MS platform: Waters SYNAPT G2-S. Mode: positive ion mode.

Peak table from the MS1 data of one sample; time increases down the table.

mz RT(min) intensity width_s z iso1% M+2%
248.9041 0.38 2.1e2 28 - - -
282.2220 0.43 3.6e2 51 - - -
267.8968 0.43 2.7e2 56 - - -
143.9610 0.51 5.2e2 44 - - -
248.9668 0.51 3.1e2 25 - - -
131.9678 0.51 2.0e2 23 - - -
127.9792 0.57 8.8e2 16 - - -
257.8536 0.57 8.5e2 28 - - -
144.9915 0.57 8.1e2 56 - - -
156.9739 0.57 7.9e2 20 - - -
213.8885 0.57 7.8e2 40 - - -
173.9297 0.57 7.4e2 36 - - -
163.9229 0.57 6.6e2 20 - - -
106.9915 0.57 6.5e2 25 - - -
198.9294 0.57 5.9e2 25 - - -
347.8148 0.57 5.4e2 16 - - -
303.8799 0.57 5.4e2 16 - - -
142.9862 0.57 4.9e2 28 - - -
168.9550 0.57 4.5e2 32 - - -
280.8339 0.57 4.0e2 20 - - -
221.8924 0.57 3.3e2 40 - - -
350.8285 0.57 2.7e2 33 - - -
335.8291 0.57 2.5e2 25 - - -
412.7629 0.57 2.2e2 56 - - -
112.9666 0.63 8.4e2 20 - - -
182.0572 0.63 6.3e2 109 - - -
124.9670 0.63 5.5e2 20 - - -
243.8825 0.63 4.7e2 53 - - -
170.9276 0.63 4.2e2 28 - - -
105.9537 0.63 3.9e2 32 - - -
152.9230 0.63 3.9e2 36 - - -
193.9384 0.63 2.9e2 36 - - -
297.8729 0.63 2.4e2 25 - - -
318.8653 0.63 2.0e2 28 - - -
184.8836 0.71 5.8e2 69 - - -
197.9194 0.71 5.1e2 36 - - -
369.8314 0.71 2.8e2 56 - - -
140.9860 0.71 2.7e2 36 - - -
166.9329 0.71 2.0e2 48 - - -
328.8751 0.77 3.7e2 68 - - -
191.9158 0.77 3.7e2 36 - - -
146.9790 0.77 2.9e2 53 - - -
248.8994 0.77 2.0e2 25 - - -
153.9116 0.84 3.1e2 68 - - -
232.9424 0.84 1.8e2 41 - - -
257.9645 0.90 3.9e2 48 - - -
267.9518 0.90 3.2e2 44 - - -
141.9351 0.98 2.8e2 36 - - -
402.8083 0.98 2.2e2 76 - - -
194.9344 0.98 2.2e2 36 - - -
357.8392 1.04 6.8e2 33 - - -
375.8116 1.04 2.7e2 23 - - -
270.8859 1.04 2.6e2 43 - - -
318.8566 1.10 2.9e2 28 - - -
221.1600 1.10 2.2e2 36 - - -
247.8893 1.18 6.9e2 28 - - -
198.9293 1.18 3.6e2 36 - - -
178.9081 1.18 3.5e2 68 - - -
219.9275 1.18 3.5e2 61 - - -
261.8994 1.18 3.5e2 31 - - -
334.8211 1.18 2.1e2 28 - - -
244.8966 1.18 1.7e2 48 - - -
240.8832 1.23 5.1e2 84 - - -
191.9305 1.23 5.0e2 12 - - -
265.8998 1.23 3.8e2 56 - - -
310.9352 1.23 3.7e2 104 - - -
158.0956 1.23 3.3e2 51 - - -
313.8817 1.23 3.1e2 71 - - -
114.9583 1.23 2.6e2 59 - - -
145.1057 1.23 2.4e2 36 - - -
116.9507 1.23 1.9e2 36 - - -
233.0756 1.23 1.9e2 23 - - -
282.9033 1.23 1.8e2 16 - - -
270.9070 1.31 7.2e2 76 - - -
237.9379 1.31 5.1e2 31 - - -
210.9261 1.31 3.7e2 49 - - -
264.9018 1.31 3.0e2 41 - - -
140.9684 1.31 2.9e2 53 - - -
156.9734 1.31 2.7e2 28 - - -
207.0986 1.31 2.5e2 35 - - -
368.8320 1.31 2.3e2 25 - - -
329.8445 1.31 2.3e2 51 - - -
414.7988 1.31 1.8e2 49 - - -
246.8926 1.37 7.6e2 68 - - -
219.8973 1.37 3.0e2 53 - - -
259.8537 1.37 3.0e2 48 - - -
278.8324 1.37 2.6e2 36 - - -
114.0909 1.37 2.3e2 33 - - -
259.9067 1.45 3.8e2 44 - - -
234.9464 1.45 3.4e2 48 - - -
206.9485 1.45 2.9e2 28 - - -
258.8921 1.45 2.5e2 28 - - -
408.7959 1.45 2.5e2 41 - - -
266.9136 1.50 6.0e2 63 - - -
221.1618 1.50 3.8e2 73 - - -
127.9800 1.50 3.8e2 36 - - -
270.9135 1.50 3.2e2 28 - - -
272.8741 1.50 3.0e2 23 - - -
347.8525 1.50 2.1e2 49 - - -
145.9307 1.50 1.3e2 31 - - -
134.9418 1.56 4.3e2 41 - - -
192.9289 1.56 3.7e2 81 - - -
218.8683 1.56 3.6e2 28 - - -
221.8935 1.56 2.9e2 44 - - -
197.9175 1.56 2.8e2 36 - - -
172.1532 1.56 1.7e2 48 - - -
375.8519 1.64 3.2e2 49 - - -
126.9867 1.64 2.8e2 36 - - -
207.9332 1.64 2.7e2 25 - - -
165.9213 1.64 2.7e2 68 - - -
106.9923 1.64 2.4e2 25 - - -
210.9461 1.64 2.0e2 33 - - -
194.0067 1.64 2.0e2 25 - - -
251.8978 1.70 4.6e2 53 - - -
177.9012 1.70 3.2e2 89 - - -
140.9853 1.70 2.8e2 40 - - -
152.9230 1.70 2.4e2 31 - - -
112.9779 1.70 1.9e2 59 - - -
296.9043 1.78 6.5e2 40 - - -
317.8514 1.78 3.7e2 44 - - -
185.1146 1.78 3.1e2 89 - - -
107.9595 1.78 2.2e2 59 - - -
195.1206 1.83 6.5e2 45 - - -
210.1126 1.83 5.2e2 33 - - -
226.9499 1.83 4.1e2 84 - - -
219.9335 1.83 4.0e2 44 - - -
138.9719 1.83 3.9e2 23 - - -
375.8474 1.83 3.0e2 36 - - -
385.8399 1.83 2.7e2 100 - - -
335.8614 1.83 2.7e2 31 - - -
209.9404 1.91 7.4e2 28 - - -
220.9341 1.91 5.8e2 41 - - -
178.1232 1.91 5.7e2 53 - - -
149.9257 1.91 3.2e2 43 - - -
248.9041 1.91 2.5e2 61 - - -
122.9254 1.91 2.1e2 36 - - -
288.9202 1.97 7.7e2 51 - - -
301.1394 1.97 4.1e2 125 - - -
138.9860 1.97 3.4e2 32 - - -
239.0881 1.97 2.8e2 64 - - -
187.0936 2.03 6.1e2 20 - - -
199.0937 2.03 4.8e2 28 - - -
232.8903 2.03 3.2e2 25 - - -
219.0526 2.11 6.7e2 15 - - -
290.1868 2.11 5.6e2 25 - - -
118.0655 2.11 3.9e2 33 - - -
158.0939 2.11 3.2e2 23 - - -
215.0883 2.17 7.8e2 16 - - -
585.3712 2.17 5.7e2 21 - - -
370.2383 2.17 3.7e2 28 - - -
154.9668 2.17 2.2e2 40 - - -
384.7331 2.25 7.2e2 53 - - -
238.9122 2.25 6.6e2 20 - - -
184.8828 2.25 6.0e2 28 - - -
250.8466 2.25 5.9e2 25 - - -
221.0748 2.25 5.6e2 21 - - -
145.0495 2.25 5.5e2 37 - - -
412.7655 2.30 6.6e2 28 - - -
402.2094 2.30 6.6e2 32 - - -
208.8108 2.30 4.2e2 37 - - -
133.0644 2.30 2.8e2 48 - - -
347.6272 2.38 8.4e2 15 - - -
384.9134 2.38 7.6e2 25 - - -
223.0937 2.38 5.2e2 28 - - -
158.0964 2.38 4.6e2 85 - - -
339.1921 2.38 4.0e2 37 - - -
335.1233 2.38 3.2e2 45 - - -
257.9661 2.38 3.1e2 28 - - -
163.0325 2.44 8.8e2 15 - - -
108.9613 2.44 7.3e2 148 - - -
230.1417 2.44 3.8e2 60 - - -
654.1576 2.50 6.4e2 35 - - -
485.2793 2.50 3.8e2 40 - - -
152.9787 2.50 3.0e2 32 - - -
138.9897 2.58 7.7e2 28 - - -
387.9879 2.58 7.5e2 15 - - -
261.1117 2.58 6.6e2 28 - - -
384.0804 2.58 4.9e2 24 - - -
412.2731 2.58 3.5e2 24 - - -
308.8680 2.58 2.9e2 53 - - -
223.4875 2.64 5.2e2 53 - - -
258.8867 2.64 3.7e2 20 - - -
269.9167 2.64 3.6e2 25 - - -
101.9579 2.64 3.3e2 28 - - -
126.9597 2.64 3.3e2 25 - - -
213.8885 2.72 7.6e2 57 - - -
199.0942 2.72 7.4e2 23 - - -
271.1742 2.72 5.9e2 37 - - -
197.9141 2.72 5.8e2 53 - - -
190.4571 2.72 5.7e2 17 - - -
140.9603 2.72 5.5e2 105 - - -
160.9636 2.78 3.9e2 25 - - -
624.3745 2.78 2.8e2 15 - - -
780.9863 2.86 8.1e2 20 - - -
287.9159 2.86 3.4e2 52 - - -
245.1493 2.91 5.6e2 25 - - -
192.9293 2.91 4.8e2 48 - - -
220.9337 2.91 4.8e2 146 - - -
355.8887 2.91 4.8e2 41 - - -
188.9368 2.91 4.6e2 225 - - -
